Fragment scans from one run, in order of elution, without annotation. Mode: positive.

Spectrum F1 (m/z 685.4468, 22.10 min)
90.976 [21], 226.951 [44], 618.400 [22], 619.408 [22], 685.448 [999]

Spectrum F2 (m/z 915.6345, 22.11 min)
90.977 [72], 226.952 [97], 265.962 [38], 362.928 [39], 430.913 [47], 915.636 [999]

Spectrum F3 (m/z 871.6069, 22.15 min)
90.976 [68], 158.964 [47], 226.951 [125], 869.080 [46], 871.609 [999]

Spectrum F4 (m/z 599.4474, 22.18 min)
90.976 [50], 226.951 [108], 597.392 [31], 599.447 [999]

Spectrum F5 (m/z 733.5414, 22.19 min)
90.977 [70], 226.951 [119], 730.981 [73], 731.484 [52], 733.541 [999]

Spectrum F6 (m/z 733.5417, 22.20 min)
90.976 [69], 226.951 [101], 730.982 [72], 731.472 [42], 733.541 [999]

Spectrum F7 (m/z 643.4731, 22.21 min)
226.950 [41], 265.962 [81], 640.915 [145], 641.419 [169], 641.919 [112], 643.474 [999]

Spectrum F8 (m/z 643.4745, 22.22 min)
226.950 [21], 265.961 [36], 640.914 [74], 641.420 [100], 641.922 [71], 643.474 [999]

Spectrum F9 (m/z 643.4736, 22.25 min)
265.961 [50], 640.917 [50], 641.421 [88], 641.924 [87], 643.474 [999]

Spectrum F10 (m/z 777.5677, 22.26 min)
90.977 [45], 226.952 [72], 265.962 [46], 777.567 [999]

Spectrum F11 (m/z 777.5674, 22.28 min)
90.977 [49], 226.952 [72], 265.963 [59], 777.567 [999]

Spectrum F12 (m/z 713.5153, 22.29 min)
129.988 [43], 226.951 [69], 265.963 [89], 304.974 [50], 713.516 [999]

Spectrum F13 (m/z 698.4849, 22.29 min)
90.976 [70], 226.951 [117], 698.485 [999]

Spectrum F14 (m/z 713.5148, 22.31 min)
90.976 [36], 129.988 [34], 226.950 [48], 265.962 [63], 304.972 [46], 713.514 [999]

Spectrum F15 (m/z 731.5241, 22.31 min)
226.951 [64], 698.484 [86], 698.985 [53], 728.968 [79], 729.474 [109], 729.977 [59], 731.526 [999]

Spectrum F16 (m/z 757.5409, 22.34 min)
90.976 [44], 226.950 [86], 757.541 [999]

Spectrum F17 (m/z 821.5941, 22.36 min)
226.951 [66], 265.961 [42], 821.594 [999]

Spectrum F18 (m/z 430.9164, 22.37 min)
90.977 [627], 158.964 [761], 226.951 [999], 227.954 [40], 429.318 [202]

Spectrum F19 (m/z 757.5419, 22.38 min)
90.977 [32], 226.950 [63], 757.541 [999]

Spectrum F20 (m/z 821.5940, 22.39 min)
90.977 [42], 226.950 [78], 821.593 [999]

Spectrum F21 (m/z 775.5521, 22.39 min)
90.977 [24], 226.952 [44], 773.501 [28], 775.551 [999]

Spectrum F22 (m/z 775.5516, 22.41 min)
90.976 [16], 226.951 [22], 773.502 [15], 775.552 [999]

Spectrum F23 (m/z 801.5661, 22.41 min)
90.977 [41], 226.951 [82], 801.568 [999]

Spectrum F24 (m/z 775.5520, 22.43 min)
226.952 [17], 463.250 [7], 775.552 [999]

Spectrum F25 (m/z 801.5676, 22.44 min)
90.976 [22], 226.951 [42], 801.567 [999]

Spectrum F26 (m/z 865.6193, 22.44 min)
90.977 [37], 226.951 [66], 865.620 [999]

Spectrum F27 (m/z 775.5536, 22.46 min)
90.977 [13], 226.951 [21], 265.963 [15], 775.553 [999]

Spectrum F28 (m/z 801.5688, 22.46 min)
90.976 [31], 158.963 [22], 226.951 [76], 801.568 [999]

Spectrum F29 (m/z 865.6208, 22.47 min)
90.976 [30], 226.952 [52], 265.962 [48], 801.564 [31], 865.620 [999]

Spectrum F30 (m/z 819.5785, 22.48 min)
90.976 [19], 226.951 [36], 265.962 [21], 817.539 [29], 819.578 [999]

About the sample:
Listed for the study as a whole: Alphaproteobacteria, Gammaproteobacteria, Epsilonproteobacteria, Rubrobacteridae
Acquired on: maXis
Study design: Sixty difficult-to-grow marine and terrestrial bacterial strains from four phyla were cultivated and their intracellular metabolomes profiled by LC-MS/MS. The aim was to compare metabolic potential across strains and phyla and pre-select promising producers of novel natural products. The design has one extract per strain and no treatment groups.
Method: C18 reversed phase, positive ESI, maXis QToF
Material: bacterial cells
Extract: acetone extract of biomass
Dataset: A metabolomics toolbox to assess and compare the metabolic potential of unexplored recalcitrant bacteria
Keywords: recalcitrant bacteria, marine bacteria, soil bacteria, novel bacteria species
